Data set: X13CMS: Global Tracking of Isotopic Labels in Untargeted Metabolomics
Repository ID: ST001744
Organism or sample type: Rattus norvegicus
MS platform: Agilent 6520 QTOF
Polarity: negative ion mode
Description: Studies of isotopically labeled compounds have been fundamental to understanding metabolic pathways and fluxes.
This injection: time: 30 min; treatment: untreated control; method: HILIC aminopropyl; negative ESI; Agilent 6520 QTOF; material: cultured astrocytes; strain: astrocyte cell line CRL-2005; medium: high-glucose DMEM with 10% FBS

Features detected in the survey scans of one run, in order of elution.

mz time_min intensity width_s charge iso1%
222.048 23.84 5.5e3 68 - -
322.892 23.84 2.9e3 44 - -
137.035 23.86 5.0e3 51 - -
328.840 23.86 2.5e3 38 - -
346.932 23.86 2.2e3 60 - -
238.930 23.87 2.8e3 57 - -
301.235 23.89 3.3e3 91 - -
422.831 23.89 2.8e3 34 - -
186.918 23.91 2.6e3 55 - -
256.904 23.92 2.8e3 40 - -
336.882 23.92 2.3e3 6 - -
189.039 23.94 8.7e3 42 - -
307.148 23.94 4.6e3 100 - -
272.876 23.95 2.8e3 46 - -
378.877 23.97 2.9e3 28 - -
270.880 23.98 5.6e3 52 - -
254.905 24.00 6.2e3 47 - -
340.867 24.01 2.2e3 42 - -
338.866 24.03 4.5e3 30 - -
380.848 24.03 2.3e3 22 - -
406.855 24.03 2.2e3 28 - -
286.856 24.05 2.7e3 35 - -
354.843 24.06 3.5e3 37 - -
448.837 24.06 2.2e3 15 - -
336.876 24.08 2.7e3 25 - -
238.022 24.09 2.2e3 61 - -
130.958 24.11 8.3e3 49 - -
113.988 24.11 5.5e3 47 - -
212.921 24.11 4.5e3 40 - -
129.963 24.11 2.7e3 46 - -
490.818 24.11 2.3e3 37 - -
448.833 24.12 3.0e3 20 - -
91.004 24.14 6.1e3 35 - -
320.899 24.14 3.1e3 33 - -
584.800 24.14 2.2e3 19 - -
180.972 24.16 1.1e4 44 - -
46.002 24.16 2.9e3 49 - -
88.040 24.16 2.2e3 23 - -
332.919 24.17 5.6e3 33 - -
296.884 24.17 5.1e3 38 - -
416.881 24.17 3.3e3 24 - -
252.914 24.17 3.0e3 36 - -
236.938 24.17 2.7e3 45 - -
302.063 24.19 9.4e3 18 1 15
348.893 24.19 7.9e3 32 - -
354.075 24.19 2.3e3 11 - -
364.869 24.20 6.1e3 32 - -
432.857 24.20 3.5e3 29 - -
516.818 24.20 2.8e3 35 - -
404.863 24.20 2.3e3 44 - -
84.991 24.22 4.4e3 70 - -
370.049 24.22 3.8e3 18 - -
500.842 24.22 3.2e3 27 - -
248.959 24.23 8.2e3 39 - -
362.082 24.23 2.3e3 24 - -
103.039 24.26 1.0e4 18 - -
278.122 24.26 6.5e3 45 - -
188.091 24.30 2.5e3 38 - -
379.917 24.31 2.7e3 7 - -
369.125 24.31 2.5e3 15 - -
499.915 24.31 2.4e3 9 - -
347.968 24.33 7.3e3 10 - -
363.943 24.33 6.7e3 11 - -
431.930 24.33 4.4e3 11 - -
295.957 24.33 3.8e3 12 - -
447.906 24.33 3.7e3 10 - -
331.993 24.33 3.3e3 9 - -
415.955 24.33 2.7e3 8 - -
515.892 24.33 2.5e3 10 - -
264.008 24.34 8.1e3 15 - -
279.982 24.34 8.1e3 12 - -
301.968 24.34 2.9e3 12 - -
317.939 24.36 2.8e3 15 - -
530.943 24.36 2.6e3 13 - -
498.988 24.36 2.4e3 10 - -
187.990 24.37 6.2e3 38 - -
446.979 24.37 5.2e3 17 - -
378.994 24.37 5.0e3 26 - -
514.965 24.37 3.4e3 12 - -
218.003 24.37 3.1e3 27 - -
445.946 24.37 2.2e3 9 - -
203.964 24.39 4.9e3 32 - -
431.004 24.39 4.7e3 19 - -
233.977 24.39 4.4e3 33 - -
116.071 24.39 3.4e3 340 - -
292.964 24.41 2.6e3 22 - -
400.974 24.41 2.2e3 27 - -
308.939 24.41 2.1e3 25 - -
363.018 24.42 7.7e3 26 - -
361.982 24.44 3.7e3 28 - -
377.961 24.44 3.4e3 21 - -
347.044 24.45 5.2e3 29 - -
256.021 24.45 4.8e3 38 - -
368.964 24.45 2.9e3 25 - -
332.986 24.47 2.3e3 29 - -
530.014 24.48 4.0e3 25 - -
459.962 24.48 2.3e3 37 - -
462.027 24.51 7.9e3 23 - -
514.040 24.51 3.4e3 23 - -
504.007 24.53 2.9e3 14 - -
484.004 24.53 2.2e3 8 - -
613.047 24.55 4.8e3 22 - -
460.994 24.55 4.4e3 27 - -
302.143 24.55 3.3e3 26 - -
309.976 24.55 2.8e3 29 - -
321.055 24.55 2.6e3 28 - -
293.998 24.56 5.7e3 32 - -
165.991 24.56 4.9e3 35 - -
597.076 24.56 4.1e3 22 1 39
317.013 24.56 3.5e3 33 - -
340.104 24.58 9.2e3 36 - -
430.080 24.58 7.4e3 25 - -
377.032 24.58 6.1e3 24 - -
224.021 24.58 4.8e3 45 - -
375.999 24.58 4.2e3 38 - -
352.988 24.58 4.1e3 22 - -
324.126 24.58 2.9e3 38 - -
519.983 24.58 2.9e3 25 - -
528.052 24.58 2.5e3 21 - -
354.985 24.58 2.3e3 26 - -
764.067 24.58 2.1e3 19 - -
391.975 24.59 4.3e3 38 - -
305.083 24.59 3.6e3 36 - -
150.016 24.61 6.3e3 44 - -
308.096 24.61 6.0e3 39 - -
278.023 24.61 5.2e3 39 - -
354.119 24.61 3.5e3 33 - -
489.959 24.61 2.5e3 28 - -
130.040 24.62 8.6e3 34 - -
228.005 24.62 5.8e3 35 - -
361.058 24.62 4.6e3 27 - -
544.025 24.62 2.8e3 22 - -
314.116 24.62 2.6e3 36 - -
405.989 24.64 5.5e3 36 - -
445.018 24.64 3.9e3 25 - -
542.995 24.64 2.7e3 24 - -
558.972 24.64 2.3e3 20 - -
503.989 24.64 2.2e3 7 - -
459.034 24.66 3.9e3 25 - -
393.004 24.66 3.8e3 24 - -
144.065 24.66 3.2e3 38 - -
407.959 24.66 2.2e3 26 - -
292.039 24.69 7.6e3 37 1 18
227.014 24.69 4.6e3 33 - -
421.962 24.69 2.4e3 36 - -
475.007 24.70 4.4e3 26 - -
308.013 24.72 8.2e3 38 - -
323.987 24.72 4.1e3 34 - -
247.993 24.72 3.4e3 36 - -
301.040 24.72 2.5e3 32 - -
339.120 24.72 2.5e3 31 - -
557.008 24.75 2.5e3 22 - -
374.041 24.77 2.6e3 38 - -
390.015 24.81 5.4e3 37 - -
473.978 24.81 3.1e3 38 - -
503.966 24.83 2.6e3 19 - -
345.976 24.84 2.2e3 8 - -
458.001 24.86 2.1e3 38 - -
487.993 24.87 3.0e3 33 - -
232.019 24.89 2.2e3 43 - -
305.077 24.91 2.3e3 6 - -
472.017 24.92 2.2e3 37 - -
224.978 24.97 5.3e3 67 - -
118.968 25.02 3.4e3 64 - -
145.061 25.02 2.3e3 23 - -
171.026 25.03 4.3e3 84 - -
73.030 25.03 2.2e3 280 - -
209.002 25.05 6.7e3 80 - -
225.070 25.05 2.8e3 7 - -
306.979 25.08 6.3e3 57 - -
434.945 25.08 4.2e3 49 1 20
322.957 25.11 5.1e3 55 - -
388.981 25.11 3.6e3 49 - -
420.940 25.11 3.0e3 29 - -
516.948 25.11 2.3e3 39 - -
418.971 25.14 5.7e3 89 - -
291.005 25.14 4.2e3 58 - -
132.946 25.16 4.1e3 61 - -
294.960 25.16 3.1e3 165 - -
116.972 25.17 1.1e4 62 - -
352.942 25.17 3.5e3 38 - -
278.981 25.17 2.7e3 31 - -
500.973 25.17 2.5e3 50 - -
404.958 25.19 4.0e3 51 - -
75.009 25.19 2.5e3 29 - -
336.968 25.20 9.0e3 88 - -
254.965 25.20 5.0e3 85 - -
185.076 25.20 3.4e3 25 - -
172.965 25.20 2.3e3 22 - -
376.959 25.22 3.2e3 31 - -
256.084 25.23 3.4e3 123 - -
146.045 25.33 4.6e3 26 - -
307.143 25.33 2.4e3 10 - -
402.997 25.34 5.2e3 145 - -
255.103 25.37 2.7e3 81 - -
325.154 25.39 4.1e3 12 - -
423.051 25.48 4.9e3 66 1 21
312.094 25.48 2.7e3 51 - -
365.066 25.48 2.4e3 24 - -
441.231 25.50 2.1e3 15 - -
201.059 25.53 2.3e3 10 - -
505.053 25.55 3.4e3 72 - -
219.029 25.55 2.9e3 45 - -
211.060 25.58 2.4e3 12 - -
409.044 25.58 2.3e3 31 - -
167.065 25.58 2.2e3 39 - -
229.062 25.61 1.0e4 74 1 15
296.120 25.61 5.7e3 52 1 23
393.062 25.61 3.0e3 73 - -
407.078 25.62 6.4e3 77 - -
203.054 25.62 4.6e3 57 - -
295.088 25.62 3.5e3 6 - -
341.049 25.62 3.5e3 67 - -
441.229 25.64 2.5e3 13 - -
245.067 25.66 4.2e3 73 - -
277.120 25.66 2.2e3 115 - -
311.062 25.67 2.6e3 81 - -
399.224 25.67 2.5e3 15 - -
225.095 25.70 8.6e3 55 - -
283.064 25.70 2.9e3 36 - -
329.156 25.72 9.3e3 47 - -
397.146 25.72 2.2e3 24 - -
481.270 25.73 2.2e3 40 - -
395.185 25.77 3.3e3 54 - -
295.085 25.77 3.1e3 4 - -
241.084 25.78 7.0e3 76 - -
314.184 25.78 3.4e3 49 - -
411.160 25.80 3.2e3 57 - -
493.161 25.80 2.4e3 39 - -
325.075 25.81 8.9e3 79 - -
270.084 25.81 2.2e3 19 - -
273.087 25.84 2.2e3 81 - -
309.102 25.86 9.9e3 86 - -
371.181 25.86 8.5e3 83 - -
391.104 25.86 3.9e3 66 - -
211.061 25.86 2.8e3 141 - -
489.079 25.89 3.0e3 72 - -
376.961 25.89 2.5e3 49 - -
360.983 25.89 2.4e3 61 - -
244.077 25.92 3.4e3 68 - -
399.223 25.92 2.9e3 8 1 29
270.081 25.92 2.4e3 17 - -
365.065 25.94 2.4e3 72 - -
271.083 25.95 8.3e3 187 - -
255.101 25.95 2.5e3 71 - -
356.182 25.98 5.7e3 87 - -
285.098 25.98 5.1e3 192 - -
331.177 26.00 3.6e3 134 - -
155.059 26.02 2.3e3 14 - -
372.183 26.03 2.3e3 74 - -
201.026 26.05 4.0e3 36 - -
399.221 26.05 2.8e3 71 - -
167.070 26.06 2.8e3 47 - -
525.301 26.06 2.3e3 98 - -
295.095 26.09 2.8e3 14 - -
325.157 26.11 8.5e3 132 1 21
441.232 26.11 3.1e3 83 - -
193.052 26.16 9.1e3 178 - -
270.094 26.16 2.4e3 9 - -
201.029 26.20 4.9e3 15 - -
185.084 26.22 6.2e3 156 - -
196.070 26.27 3.2e3 72 - -
295.089 26.27 2.4e3 10 - -
263.066 26.27 2.3e3 37 - -
283.056 26.31 2.4e3 15 - -
270.096 26.31 2.2e3 6 - -
299.155 26.31 2.2e3 29 - -
257.068 26.33 6.4e3 20 - -
343.149 26.33 2.2e3 24 - -
267.090 26.34 3.0e3 128 - -
192.068 26.39 3.3e3 164 - -
225.084 26.41 2.4e3 8 - -
270.097 26.45 2.5e3 4 - -
305.021 26.50 8.0e3 186 - -
257.074 26.55 6.1e3 7 - -
360.983 26.56 2.5e3 24 - -
376.962 26.58 2.4e3 15 - -
391.104 26.62 2.2e3 54 - -
239.061 26.64 2.3e3 48 - -
167.067 26.66 2.2e3 129 - -
225.075 26.80 2.2e3 10 - -
179.053 26.83 9.4e3 310 1 13
151.025 26.84 7.9e3 51 - -
343.150 26.91 2.7e3 62 - -
161.044 26.92 2.8e3 175 - -
256.086 26.98 2.5e3 16 - -
278.983 27.09 3.4e3 197 - -
286.059 27.11 8.7e3 83 - -
227.194 27.11 2.3e3 7 - -
325.070 27.14 3.4e3 16 - -
256.083 27.14 2.7e3 8 - -
387.023 27.14 2.4e3 177 - -
360.985 27.16 2.6e3 37 - -
118.049 27.20 7.1e3 336 - -
360.986 27.30 2.4e3 46 - -
325.065 27.39 2.7e3 41 - -
256.084 27.42 2.2e3 33 - -
301.094 27.55 6.1e3 89 - -
158.992 27.56 6.9e3 43 - -
315.109 27.58 3.3e3 99 - -
275.105 27.69 3.3e3 69 - -
270.094 27.69 2.2e3 18 - -
185.081 27.73 3.6e3 101 - -
267.081 27.75 2.4e3 19 - -
269.085 27.77 6.7e3 68 - -
299.003 27.78 5.2e3 119 - -
263.009 27.78 3.4e3 137 - -
120.016 27.78 2.1e3 27 - -
87.009 27.86 9.3e3 99 - -
83.025 27.88 5.3e3 99 - -
267.079 27.89 2.5e3 7 - -
218.007 28.02 2.5e3 39 - -
254.959 28.03 2.2e3 15 - -
246.979 28.05 2.5e3 114 - -
181.008 28.09 1.0e4 281 - -
56.996 28.09 3.1e3 75 - -
196.983 28.11 4.6e3 333 - -
198.968 28.11 2.5e3 41 - -
100.985 28.11 2.5e3 76 - -
256.988 28.13 2.7e3 9 - -
164.977 28.14 2.3e3 77 - -
144.990 28.14 2.2e3 358 - -
192.955 28.16 4.4e3 324 - -
68.996 28.16 4.3e3 357 - -
116.965 28.16 2.9e3 81 - -
174.990 28.19 6.2e3 72 - -
114.980 28.19 5.3e3 271 - -
262.954 28.19 2.8e3 107 - -
256.991 28.22 2.8e3 41 - -
159.000 28.27 5.7e3 43 - -
214.939 28.27 2.3e3 77 - -
236.990 28.45 6.1e3 87 1 26
283.028 28.53 4.3e3 83 - -
202.026 28.55 6.2e3 88 - -
203.022 28.55 5.2e3 96 - -
161.044 28.58 2.4e3 139 - -
342.117 28.74 3.3e3 72 - -
221.053 28.75 2.8e3 63 - -
198.966 28.81 2.2e3 118 - -
165.039 28.91 9.0e3 202 - -
281.246 29.00 3.0e3 360 - -
120.013 29.20 2.3e3 10 - -
301.093 29.25 2.5e3 43 - -
143.015 29.27 4.3e3 55 - -
291.090 29.27 2.3e3 83 - -
84.010 29.28 2.4e3 79 - -
116.965 29.30 2.2e3 7 - -
254.959 29.42 2.7e3 86 - -
217.081 29.44 2.4e3 7 - -
158.990 29.45 4.9e3 56 - -
262.998 29.52 2.8e3 22 - -
143.014 29.53 3.9e3 4 - -
389.114 29.55 3.4e3 75 - -
263.006 29.60 2.5e3 8 - -
120.015 29.61 2.3e3 16 - -
196.055 29.64 2.2e3 85 - -
143.018 29.72 4.4e3 20 - -
263.005 29.77 2.9e3 8 - -
217.078 29.77 2.9e3 51 - -
116.966 29.78 2.2e3 114 - -
263.000 29.85 2.6e3 9 - -
221.053 29.88 3.0e3 93 - -
287.050 29.91 2.3e3 9 - -
143.018 30.05 3.9e3 13 - -
120.014 30.07 2.6e3 17 - -
158.993 30.10 3.9e3 28 - -
207.067 30.11 8.0e3 473 - -
254.960 30.30 2.4e3 7 - -
143.022 30.49 3.9e3 32 - -
185.079 30.50 2.4e3 18 - -
158.998 30.57 3.3e3 8 - -
274.058 30.75 2.5e3 122 - -
185.077 30.80 2.5e3 80 - -
308.100 30.83 6.9e3 94 - -
247.039 30.93 3.2e3 256 - -
215.031 31.11 5.9e3 267 - -
381.002 31.13 2.8e3 88 - -
285.024 31.19 2.3e3 31 - -
241.013 31.22 3.4e3 30 - -
285.098 31.25 4.0e3 272 - -
314.975 31.25 2.2e3 77 - -
334.965 31.27 2.8e3 87 - -
218.005 31.29 7.6e3 97 - -
220.994 31.29 2.5e3 93 - -
156.002 31.32 3.6e3 290 - -
242.048 31.35 2.4e3 49 - -
208.934 31.36 2.6e3 59 - -
416.968 31.36 2.2e3 82 - -
374.987 31.38 3.7e3 65 - -
241.010 31.38 3.4e3 8 - -
252.969 31.41 4.9e3 55 - -
219.003 31.43 2.5e3 74 - -
173.005 31.46 3.2e3 52 - -
283.026 31.49 1.0e4 91 1 27
394.977 31.49 2.6e3 73 - -
343.034 31.52 4.3e3 71 - -
143.024 31.57 3.2e3 9 - -
241.011 31.58 3.7e3 17 - -
256.993 31.60 5.7e3 113 - -
258.981 31.61 4.1e3 300 - -
